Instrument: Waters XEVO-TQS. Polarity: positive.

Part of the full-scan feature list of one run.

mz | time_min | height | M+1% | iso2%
810.445 | 16.37 | 4.6e6 | - | -
823.246 | 16.37 | 4.5e6 | - | -
822.606 | 16.37 | 4.5e6 | - | -
822.350 | 16.37 | 4.4e6 | - | -
822.094 | 16.37 | 4.3e6 | - | -
822.542 | 16.37 | 4.2e6 | - | -
823.886 | 16.37 | 4.2e6 | - | -
797.324 | 16.37 | 3.4e6 | - | -
809.933 | 16.37 | 3.4e6 | - | -
810.765 | 16.37 | 3.4e6 | - | -
797.196 | 16.37 | 3.4e6 | - | -
811.085 | 16.37 | 3.3e6 | - | -
304.996 | 16.37 | 3.3e6 | - | -
822.670 | 16.37 | 3.1e6 | - | -
810.573 | 16.42 | 5.9e6 | - | -
810.061 | 16.42 | 5.6e6 | - | -
810.701 | 16.42 | 5.3e6 | - | -
825.294 | 16.42 | 5.2e6 | - | -
824.078 | 16.42 | 5.1e6 | - | -
810.637 | 16.42 | 5.0e6 | - | -
824.718 | 16.42 | 4.5e6 | - | -
809.997 | 16.42 | 4.4e6 | - | -
822.478 | 16.42 | 4.2e6 | - | -
824.014 | 16.42 | 4.1e6 | - | -
811.597 | 16.42 | 4.1e6 | - | -
551.096 | 16.42 | 4.0e6 | - | -
811.469 | 16.42 | 4.0e6 | - | -
550.904 | 16.42 | 3.9e6 | - | -
408.109 | 16.42 | 3.9e6 | - | -
811.149 | 16.42 | 3.8e6 | - | -
337.767 | 16.42 | 3.6e6 | - | -
811.405 | 16.42 | 3.6e6 | - | -
824.846 | 16.42 | 3.6e6 | - | -
825.166 | 16.42 | 3.6e6 | - | -
825.038 | 16.42 | 3.4e6 | - | -
550.776 | 16.42 | 3.1e6 | - | -
550.200 | 16.42 | 2.8e6 | - | -
824.526 | 16.47 | 5.9e6 | - | -
824.590 | 16.47 | 5.4e6 | - | -
824.654 | 16.47 | 4.4e6 | - | -
